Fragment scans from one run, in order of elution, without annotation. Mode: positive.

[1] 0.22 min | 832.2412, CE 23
107.9670 (8)
115.0395 (7)
185.1736 (8)
221.0845 (15)
239.0949 (18)
281.0521 (13)
299.0619 (31)
355.0701 (100)
386.9796 (8)
409.7271 (8)
415.0365 (20)
429.0888 (18)
435.3352 (7)
439.9288 (8)
461.4079 (9)
503.1069 (12)
641.9080 (10)

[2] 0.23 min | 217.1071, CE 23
145.9671 (21)
155.0702 (46)
156.0322 (17)
194.1928 (17)
194.9759 (19)
217.1082 (100)

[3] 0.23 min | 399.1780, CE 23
106.0811 (2)
135.9702 (2)
144.9291 (2)
334.1349 (2)
399.1777 (100)

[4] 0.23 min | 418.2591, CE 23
52.9021 (93)
83.0944 (89)
91.0745 (81)
174.1545 (91)
287.1605 (100)

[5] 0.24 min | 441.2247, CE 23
107.9060 (5)
441.2243 (100)

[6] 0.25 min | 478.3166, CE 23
65.0132 (89)
84.8707 (83)
91.9379 (89)
133.8372 (83)
140.8653 (100)
149.0993 (86)
263.9723 (83)
306.7962 (80)
415.7071 (86)

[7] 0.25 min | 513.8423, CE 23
97.0189 (87)
136.0893 (91)
214.9700 (83)
269.9878 (100)

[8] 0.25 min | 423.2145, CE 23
111.0403 (7)
178.8549 (9)
202.0655 (18)
222.1337 (9)
268.8252 (8)
423.2131 (100)

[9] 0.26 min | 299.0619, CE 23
171.1205 (34)
285.3433 (38)
299.0621 (100)

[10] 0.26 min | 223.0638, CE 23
74.9135 (11)
74.9415 (10)
75.9744 (10)
148.8188 (12)
201.2430 (13)
203.0851 (62)
223.0638 (100)

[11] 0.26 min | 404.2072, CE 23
50.9346 (91)
235.2775 (88)
310.1304 (100)
354.9412 (99)
392.7619 (100)

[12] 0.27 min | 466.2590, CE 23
52.3655 (87)
57.2849 (95)
73.4627 (83)
91.4063 (89)
101.6029 (80)
104.2898 (81)
104.4377 (89)
106.5142 (100)
108.4613 (83)
124.6058 (80)
127.3386 (98)
153.1642 (84)
298.3164 (93)
429.6080 (90)

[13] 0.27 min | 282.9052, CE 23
52.1216 (90)
53.5583 (77)
69.3686 (100)
72.8452 (81)
73.2251 (82)
85.1608 (80)
87.4081 (78)
123.4304 (88)
128.1282 (99)
157.4581 (93)
193.8484 (100)

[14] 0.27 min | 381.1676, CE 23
57.9878 (7)
70.8881 (8)
117.9801 (8)
202.0657 (16)
381.1670 (100)

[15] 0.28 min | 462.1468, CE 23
54.0097 (57)
75.9929 (62)
76.0457 (58)
199.2037 (64)
201.0157 (55)
202.0657 (100)
296.8131 (59)
387.1263 (57)

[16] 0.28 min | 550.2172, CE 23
60.0230 (82)
75.9174 (100)
168.8121 (94)
274.1059 (87)
359.2223 (89)
397.7719 (84)
515.3391 (83)

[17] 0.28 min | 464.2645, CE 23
102.1258 (87)
147.0732 (97)
204.2555 (100)
205.1365 (99)

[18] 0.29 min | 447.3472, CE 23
115.0220 (96)
121.1346 (84)
128.9170 (100)
154.8236 (90)
167.8213 (86)
315.0874 (97)

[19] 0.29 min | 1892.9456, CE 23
163.2384 (73)
167.7701 (100)
290.0593 (77)
414.2446 (81)
487.9187 (79)
698.8491 (85)
998.5153 (84)
1442.0057 (99)

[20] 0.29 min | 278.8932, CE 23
61.1205 (96)
63.4059 (95)
92.2941 (99)
108.3031 (100)
244.9953 (93)

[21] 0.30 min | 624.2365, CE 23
79.5201 (79)
108.5103 (76)
127.7159 (100)
165.0576 (82)
202.2653 (86)
303.2933 (99)
349.4879 (88)
544.0826 (77)

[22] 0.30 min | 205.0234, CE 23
88.9782 (14)
125.0310 (13)
205.0234 (100)

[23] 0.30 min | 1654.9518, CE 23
151.2022 (75)
186.0768 (74)
235.7443 (88)
382.1506 (88)
512.3638 (100)
524.4733 (82)
1269.8253 (97)

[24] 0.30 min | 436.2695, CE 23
88.9780 (58)
100.9345 (57)
133.1519 (46)
142.0209 (46)
160.9023 (45)
202.0892 (100)
233.8603 (44)
239.8083 (55)
276.2406 (45)

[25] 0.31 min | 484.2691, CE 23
66.8425 (92)
73.1443 (83)
87.6855 (93)
91.7524 (79)
125.0638 (100)
155.8892 (97)

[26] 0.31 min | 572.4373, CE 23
65.9464 (84)
100.9347 (88)
297.9884 (90)
379.0512 (80)
504.8883 (83)
512.6093 (100)
513.9291 (83)

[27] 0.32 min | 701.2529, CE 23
80.9479 (98)
88.9036 (94)
120.9102 (100)
158.1955 (94)
237.0947 (97)
285.9496 (88)
326.0997 (92)
372.7847 (90)
533.9359 (99)

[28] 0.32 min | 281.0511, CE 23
117.1472 (50)
202.0658 (100)
206.9028 (48)
269.2350 (51)
281.0519 (77)

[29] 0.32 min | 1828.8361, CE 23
262.8905 (89)
299.0635 (91)
340.3571 (99)
501.0212 (100)
662.4170 (99)
817.2615 (86)

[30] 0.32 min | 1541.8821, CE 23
156.8861 (82)
263.0607 (94)
331.1505 (100)
692.6511 (93)
766.9402 (84)
837.0813 (82)
976.0543 (88)

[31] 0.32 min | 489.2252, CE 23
99.6679 (89)
102.3019 (93)
112.2718 (81)
222.8294 (100)
256.1796 (96)
359.3294 (100)
396.5074 (92)

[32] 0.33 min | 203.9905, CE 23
98.0588 (15)
105.8684 (13)
120.9647 (15)
143.0631 (15)
203.9907 (100)

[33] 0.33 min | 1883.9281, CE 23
220.8379 (72)
224.9207 (78)
281.6100 (70)
305.5257 (75)
335.5566 (77)
401.4742 (80)
409.6224 (74)
889.9440 (76)
947.6614 (85)
1126.3784 (82)
1571.8828 (100)

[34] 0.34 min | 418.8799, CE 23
58.8935 (47)
189.8158 (53)
202.0656 (100)
209.0805 (53)
272.3066 (55)

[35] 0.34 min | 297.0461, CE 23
111.1426 (50)
115.9966 (51)
161.2017 (55)
230.0263 (52)
297.0462 (100)

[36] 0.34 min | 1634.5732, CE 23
176.8470 (61)
193.1418 (74)
202.0890 (100)
208.6918 (80)
911.5309 (78)
1315.5652 (72)
1428.8195 (78)
1456.4758 (73)

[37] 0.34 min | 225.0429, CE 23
88.9782 (31)
91.8876 (24)
202.8296 (27)
225.0432 (100)

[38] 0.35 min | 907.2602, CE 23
289.2778 (85)
355.0692 (88)
409.9809 (79)
429.0894 (84)
585.6965 (100)
642.7652 (76)
697.6661 (76)
747.5316 (92)

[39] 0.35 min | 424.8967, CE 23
82.9635 (100)
359.8728 (95)

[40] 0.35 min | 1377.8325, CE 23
152.0636 (88)
170.0506 (84)
195.9316 (99)
208.7544 (87)
221.7773 (94)
349.3113 (77)
359.8646 (81)
376.3889 (79)
541.3334 (86)
572.6702 (100)

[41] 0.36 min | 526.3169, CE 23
216.1343 (100)
230.9842 (75)
293.0871 (82)
492.5353 (88)
500.6515 (78)

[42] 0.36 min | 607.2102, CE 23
67.0327 (68)
81.8965 (55)
104.9443 (56)
117.0036 (58)
134.0515 (60)
202.0657 (100)
311.8233 (59)

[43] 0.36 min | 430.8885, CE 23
185.9028 (78)
360.0273 (90)
361.0272 (100)
422.2623 (80)

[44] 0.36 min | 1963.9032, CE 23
212.7595 (75)
242.2834 (88)
334.2975 (84)
390.9266 (79)
409.9724 (85)
520.1337 (89)
1115.9246 (89)
1704.8400 (100)

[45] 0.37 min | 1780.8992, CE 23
255.9540 (82)
423.0695 (81)
472.8040 (86)
612.2892 (95)
701.0705 (100)
1391.7477 (91)

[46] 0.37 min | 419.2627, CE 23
68.9348 (70)
88.9781 (100)
185.0602 (61)
237.9942 (64)
378.9852 (74)
389.9240 (76)
410.2251 (59)

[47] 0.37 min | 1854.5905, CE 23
164.4710 (99)
172.5116 (86)
175.0462 (82)
189.4255 (95)
273.6166 (88)
285.1168 (91)
293.3976 (83)
416.3462 (100)
501.6187 (82)
504.4240 (86)
746.1273 (90)
1285.8562 (96)

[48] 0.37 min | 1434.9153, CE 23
317.3105 (92)
395.3866 (84)
528.9709 (90)
720.5169 (87)
1174.4111 (100)
1259.0018 (94)

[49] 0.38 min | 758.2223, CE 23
80.9480 (7)
149.0449 (10)
167.0556 (8)
202.0891 (8)
221.0846 (13)
225.0435 (12)
239.0953 (18)
253.1803 (6)
281.0511 (24)
295.1033 (7)
299.0618 (100)
313.1163 (5)
341.0190 (12)
355.0692 (35)
359.0279 (32)
415.0366 (34)
429.0889 (59)
503.1068 (57)

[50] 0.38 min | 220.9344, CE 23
66.0312 (33)
90.9767 (100)
110.0441 (42)

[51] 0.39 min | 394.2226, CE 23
88.9782 (87)
91.8699 (100)
91.8743 (85)
240.7546 (90)

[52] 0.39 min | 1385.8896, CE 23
187.8010 (54)
202.0891 (100)
206.8850 (54)
300.0217 (58)
357.7480 (52)
454.8830 (60)
592.7241 (61)
645.8869 (51)
843.9528 (62)
893.1485 (63)

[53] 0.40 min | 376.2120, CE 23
102.2251 (57)
127.8876 (49)
164.7004 (56)
197.4506 (55)
202.0890 (100)

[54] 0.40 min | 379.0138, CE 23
56.2242 (88)
60.7061 (100)
80.9240 (92)
101.3532 (100)
109.6113 (88)
119.4200 (91)
140.3226 (100)
141.6073 (97)
262.7403 (89)

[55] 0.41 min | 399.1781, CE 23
66.9911 (3)
136.1363 (3)
195.2102 (3)
399.1777 (100)

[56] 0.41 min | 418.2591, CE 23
145.1562 (100)
147.9636 (84)
167.0382 (86)
235.2533 (94)
263.1882 (83)
264.8952 (95)
282.7559 (92)

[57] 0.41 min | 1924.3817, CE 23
168.7863 (49)
170.7034 (49)
186.8261 (57)
189.1779 (48)
194.4322 (50)
197.7080 (54)
202.0888 (100)
242.4003 (54)
540.4085 (59)
764.4590 (51)
777.5343 (56)
825.3516 (52)
851.8442 (55)
991.3096 (65)
1406.8530 (60)

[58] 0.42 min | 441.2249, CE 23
105.8688 (3)
124.1256 (3)
145.8703 (4)
202.0656 (7)
225.9164 (4)
351.8185 (4)
420.3715 (4)
441.2245 (100)

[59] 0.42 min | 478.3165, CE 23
51.4676 (90)
60.2611 (92)
62.0820 (92)
64.4225 (89)
68.2693 (86)
70.3717 (93)
83.6383 (98)
107.4384 (100)
121.0872 (90)

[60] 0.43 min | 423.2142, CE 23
65.8899 (6)
102.9142 (6)
128.1517 (6)
133.9897 (6)
234.1436 (6)
266.0384 (7)
371.6874 (7)
423.2141 (100)

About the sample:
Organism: Homo sapiens
Acquired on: Thermo Orbitrap Exploris 240
Run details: time: 48 hours post infection; strain: HFF-hTERT fibroblasts; treatment: mock infection; material: cultured fibroblast cells; infection status: Uninfected; chromatography: Reversed phase; Phenomenex Kinetex C18 (100 x 2.1mm,2.6um)
Dataset: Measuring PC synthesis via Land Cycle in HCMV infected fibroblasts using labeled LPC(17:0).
